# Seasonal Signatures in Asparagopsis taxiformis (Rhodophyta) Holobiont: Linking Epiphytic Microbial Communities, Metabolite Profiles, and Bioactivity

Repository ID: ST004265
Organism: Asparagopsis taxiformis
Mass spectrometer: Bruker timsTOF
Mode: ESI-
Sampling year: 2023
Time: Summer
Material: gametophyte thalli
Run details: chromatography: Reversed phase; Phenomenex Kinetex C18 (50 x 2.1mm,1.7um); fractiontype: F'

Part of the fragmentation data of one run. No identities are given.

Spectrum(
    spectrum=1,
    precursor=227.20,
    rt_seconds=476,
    data={
    202.88: 7,
    227.20: 100
}
)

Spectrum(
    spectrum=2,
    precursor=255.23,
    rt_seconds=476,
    data={
    200.60: 15,
    255.23: 100
}
)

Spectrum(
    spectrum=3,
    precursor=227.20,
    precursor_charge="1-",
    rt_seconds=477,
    data={
    209.19: 3,
    227.20: 100
}
)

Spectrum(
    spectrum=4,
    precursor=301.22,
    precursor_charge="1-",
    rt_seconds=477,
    data={
    300.20: 41,
    301.22: 100
}
)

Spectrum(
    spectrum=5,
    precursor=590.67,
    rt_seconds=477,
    data={
    126.90: 87,
    572.20: 100
}
)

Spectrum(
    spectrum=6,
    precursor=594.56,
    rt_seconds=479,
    data={
    160.84: 100
}
)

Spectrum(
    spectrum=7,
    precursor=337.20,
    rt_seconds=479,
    data={
    223.06: 100
}
)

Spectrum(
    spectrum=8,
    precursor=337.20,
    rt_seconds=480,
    data={
    337.21: 100
}
)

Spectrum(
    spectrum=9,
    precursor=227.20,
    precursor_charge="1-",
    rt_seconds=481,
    data={
    227.20: 100
}
)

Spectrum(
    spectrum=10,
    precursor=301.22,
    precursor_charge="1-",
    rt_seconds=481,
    data={
    301.22: 100
}
)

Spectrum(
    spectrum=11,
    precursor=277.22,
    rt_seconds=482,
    data={
    277.22: 100
}
)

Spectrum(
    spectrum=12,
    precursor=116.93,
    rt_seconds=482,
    data={
    116.93: 100
}
)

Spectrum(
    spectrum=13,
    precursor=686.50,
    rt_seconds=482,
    data={
    116.93: 5,
    126.90: 100,
    180.83: 4,
    284.74: 6,
    286.74: 8
}
)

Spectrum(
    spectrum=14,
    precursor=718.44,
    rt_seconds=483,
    data={
    112.98: 35,
    116.93: 36,
    126.91: 100,
    312.29: 45,
    322.78: 37
}
)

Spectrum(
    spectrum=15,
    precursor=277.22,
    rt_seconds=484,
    data={
    205.16: 34,
    277.22: 100
}
)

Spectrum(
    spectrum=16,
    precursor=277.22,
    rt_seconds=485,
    data={
    277.22: 100
}
)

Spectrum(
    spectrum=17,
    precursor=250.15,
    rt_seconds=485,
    data={
    188.94: 8,
    250.14: 100
}
)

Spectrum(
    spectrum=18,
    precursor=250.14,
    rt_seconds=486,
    data={
    250.15: 100
}
)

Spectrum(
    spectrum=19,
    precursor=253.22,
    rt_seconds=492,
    data={
    253.22: 100
}
)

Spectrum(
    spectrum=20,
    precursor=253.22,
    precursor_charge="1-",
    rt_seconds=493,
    data={
    120.73: 3,
    253.22: 100
}
)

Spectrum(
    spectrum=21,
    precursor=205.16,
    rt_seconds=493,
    data={
    122.97: 5,
    205.16: 100
}
)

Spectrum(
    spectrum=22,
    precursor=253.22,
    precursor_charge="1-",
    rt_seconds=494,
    data={
    253.22: 100
}
)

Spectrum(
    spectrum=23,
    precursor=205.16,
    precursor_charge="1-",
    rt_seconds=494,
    data={
    189.13: 3,
    205.16: 100
}
)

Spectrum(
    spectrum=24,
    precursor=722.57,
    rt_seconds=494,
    data={
    116.93: 29,
    126.91: 69,
    158.84: 27,
    160.84: 100,
    162.84: 19,
    216.83: 19,
    238.75: 73,
    240.75: 41,
    242.75: 23,
    359.02: 16
}
)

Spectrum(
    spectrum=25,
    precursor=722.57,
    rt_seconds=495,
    data={
    116.93: 13,
    126.91: 68,
    152.90: 17,
    158.84: 30,
    160.84: 100,
    162.84: 28,
    238.75: 60,
    240.75: 67,
    242.75: 17,
    396.85: 14
}
)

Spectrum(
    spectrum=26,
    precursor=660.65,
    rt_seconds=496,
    data={
    126.91: 96,
    372.75: 100,
    496.81: 69,
    497.81: 60,
    498.80: 72,
    500.67: 61
}
)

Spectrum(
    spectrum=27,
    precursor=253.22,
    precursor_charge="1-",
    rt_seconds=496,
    data={
    206.16: 4,
    253.22: 100
}
)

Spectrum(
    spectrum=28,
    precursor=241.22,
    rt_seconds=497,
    data={
    241.22: 100
}
)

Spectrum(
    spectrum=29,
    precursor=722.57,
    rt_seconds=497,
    data={
    116.93: 25,
    126.90: 46,
    160.84: 100,
    162.84: 49,
    225.19: 38,
    238.75: 69,
    240.75: 91,
    242.75: 26,
    684.11: 29
}
)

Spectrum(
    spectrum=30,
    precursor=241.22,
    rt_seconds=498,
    data={
    241.22: 100
}
)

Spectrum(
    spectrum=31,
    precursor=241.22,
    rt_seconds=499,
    data={
    241.22: 100
}
)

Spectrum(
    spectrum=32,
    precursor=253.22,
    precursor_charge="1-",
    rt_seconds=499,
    data={
    172.73: 5,
    253.22: 100
}
)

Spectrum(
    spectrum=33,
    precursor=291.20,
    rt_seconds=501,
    data={
    220.14: 17,
    291.19: 100
}
)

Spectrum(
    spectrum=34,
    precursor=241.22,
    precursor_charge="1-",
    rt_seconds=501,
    data={
    241.22: 100
}
)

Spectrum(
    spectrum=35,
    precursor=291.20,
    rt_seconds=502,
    data={
    221.15: 15,
    291.20: 100
}
)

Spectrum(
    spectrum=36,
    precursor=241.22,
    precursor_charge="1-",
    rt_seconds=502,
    data={
    241.22: 100
}
)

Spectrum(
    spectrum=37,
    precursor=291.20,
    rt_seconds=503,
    data={
    126.91: 44,
    230.16: 40,
    291.20: 100
}
)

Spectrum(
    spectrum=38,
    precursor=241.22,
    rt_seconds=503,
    data={
    241.22: 100
}
)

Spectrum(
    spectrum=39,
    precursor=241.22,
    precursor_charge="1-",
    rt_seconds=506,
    data={
    184.01: 4,
    241.22: 100
}
)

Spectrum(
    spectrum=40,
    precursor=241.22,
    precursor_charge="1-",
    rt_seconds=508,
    data={
    241.22: 100
}
)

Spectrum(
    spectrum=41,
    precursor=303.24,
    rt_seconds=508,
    data={
    153.30: 27,
    219.09: 24,
    242.22: 49,
    289.16: 23,
    289.17: 22,
    303.24: 100
}
)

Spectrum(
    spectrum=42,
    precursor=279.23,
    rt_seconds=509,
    data={
    279.23: 100
}
)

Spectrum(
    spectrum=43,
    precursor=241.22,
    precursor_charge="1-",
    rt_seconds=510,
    data={
    241.22: 100
}
)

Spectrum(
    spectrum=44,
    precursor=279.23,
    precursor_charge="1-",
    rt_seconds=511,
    data={
    279.23: 100
}
)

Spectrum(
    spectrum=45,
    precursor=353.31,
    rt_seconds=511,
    data={
    335.30: 9,
    353.31: 100
}
)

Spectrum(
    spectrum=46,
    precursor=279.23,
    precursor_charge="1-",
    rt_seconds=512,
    data={
    279.23: 100
}
)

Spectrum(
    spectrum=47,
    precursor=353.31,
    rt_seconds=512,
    data={
    335.29: 10,
    353.31: 100
}
)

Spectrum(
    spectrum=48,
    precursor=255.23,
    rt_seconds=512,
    data={
    254.22: 15,
    255.23: 100
}
)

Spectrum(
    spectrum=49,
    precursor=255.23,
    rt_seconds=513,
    data={
    133.22: 11,
    144.24: 11,
    255.23: 100
}
)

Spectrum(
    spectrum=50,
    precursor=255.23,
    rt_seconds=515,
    data={
    254.22: 32,
    255.23: 100
}
)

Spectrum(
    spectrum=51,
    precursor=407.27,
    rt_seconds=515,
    data={
    389.25: 100,
    390.26: 30,
    391.26: 13,
    407.27: 45
}
)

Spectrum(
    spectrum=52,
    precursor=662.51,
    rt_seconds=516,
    data={
    126.90: 34,
    420.75: 45,
    421.75: 26,
    422.75: 43,
    423.75: 15,
    425.75: 10,
    498.67: 38,
    499.67: 15,
    500.66: 100,
    501.67: 19,
    502.66: 42,
    581.60: 15,
    583.59: 21
}
)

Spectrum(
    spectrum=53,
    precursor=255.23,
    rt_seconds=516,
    data={
    255.20: 21,
    255.24: 100
}
)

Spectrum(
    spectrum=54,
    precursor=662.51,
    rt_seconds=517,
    data={
    126.91: 46,
    303.24: 10,
    419.75: 28,
    420.75: 29,
    421.74: 22,
    422.75: 39,
    424.75: 11,
    498.67: 37,
    499.67: 12,
    500.66: 100,
    501.67: 28,
    502.66: 38,
    504.66: 13,
    581.60: 16,
    582.58: 10,
    582.59: 12,
    583.59: 39,
    662.51: 12
}
)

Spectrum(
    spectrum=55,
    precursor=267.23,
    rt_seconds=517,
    data={
    205.16: 27,
    267.23: 100
}
)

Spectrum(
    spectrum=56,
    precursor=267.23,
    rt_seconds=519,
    data={
    267.23: 100
}
)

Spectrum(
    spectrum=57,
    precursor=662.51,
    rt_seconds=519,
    data={
    116.93: 13,
    126.90: 30,
    342.94: 17,
    419.74: 28,
    420.75: 55,
    421.75: 30,
    422.75: 70,
    498.66: 50,
    500.66: 100,
    502.66: 41,
    581.60: 28,
    582.59: 15,
    583.59: 24,
    617.48: 25
}
)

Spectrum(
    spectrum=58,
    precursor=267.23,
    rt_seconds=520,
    data={
    267.23: 100
}
)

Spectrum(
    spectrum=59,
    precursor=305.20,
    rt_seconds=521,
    data={
    219.09: 100,
    220.09: 32,
    289.17: 74,
    290.17: 26,
    290.45: 17,
    305.20: 64
}
)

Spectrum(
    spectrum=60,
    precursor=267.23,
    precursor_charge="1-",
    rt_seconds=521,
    data={
    267.23: 100
}
)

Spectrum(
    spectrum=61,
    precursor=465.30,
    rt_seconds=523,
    data={
    389.25: 20,
    390.25: 5,
    407.27: 100,
    408.27: 5,
    465.27: 5,
    465.31: 33
}
)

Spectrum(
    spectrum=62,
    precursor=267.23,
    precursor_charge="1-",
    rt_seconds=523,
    data={
    187.75: 7,
    267.23: 100
}
)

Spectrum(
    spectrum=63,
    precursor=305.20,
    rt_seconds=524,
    data={
    219.09: 100,
    220.09: 12,
    289.17: 55,
    290.17: 12,
    305.20: 26
}
)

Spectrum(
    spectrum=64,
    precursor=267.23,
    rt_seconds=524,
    data={
    169.16: 8,
    267.23: 100
}
)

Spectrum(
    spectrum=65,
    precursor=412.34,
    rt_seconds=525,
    data={
    330.90: 100
}
)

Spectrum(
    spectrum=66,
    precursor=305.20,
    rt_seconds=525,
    data={
    219.09: 100,
    289.17: 60,
    290.17: 12,
    305.20: 38,
    305.21: 10
}
)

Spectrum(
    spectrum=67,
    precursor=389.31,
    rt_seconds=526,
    data={
    331.20: 100
}
)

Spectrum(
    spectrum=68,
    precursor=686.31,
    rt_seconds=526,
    data={
    116.93: 100,
    126.91: 100,
    216.84: 100
}
)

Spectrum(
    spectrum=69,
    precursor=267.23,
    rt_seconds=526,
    data={
    206.17: 6,
    267.23: 100
}
)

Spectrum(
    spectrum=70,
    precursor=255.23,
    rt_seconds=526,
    data={
    255.23: 100
}
)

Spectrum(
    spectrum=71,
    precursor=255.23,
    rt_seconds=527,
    data={
    255.23: 100
}
)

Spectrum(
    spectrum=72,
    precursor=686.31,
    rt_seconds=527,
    data={
    126.91: 100
}
)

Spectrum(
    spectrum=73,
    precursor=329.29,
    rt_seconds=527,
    data={
    268.24: 5,
    269.25: 5,
    295.24: 6,
    311.28: 8,
    312.28: 4,
    313.25: 13,
    329.29: 100
}
)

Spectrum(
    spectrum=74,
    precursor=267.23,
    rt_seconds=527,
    data={
    267.23: 100
}
)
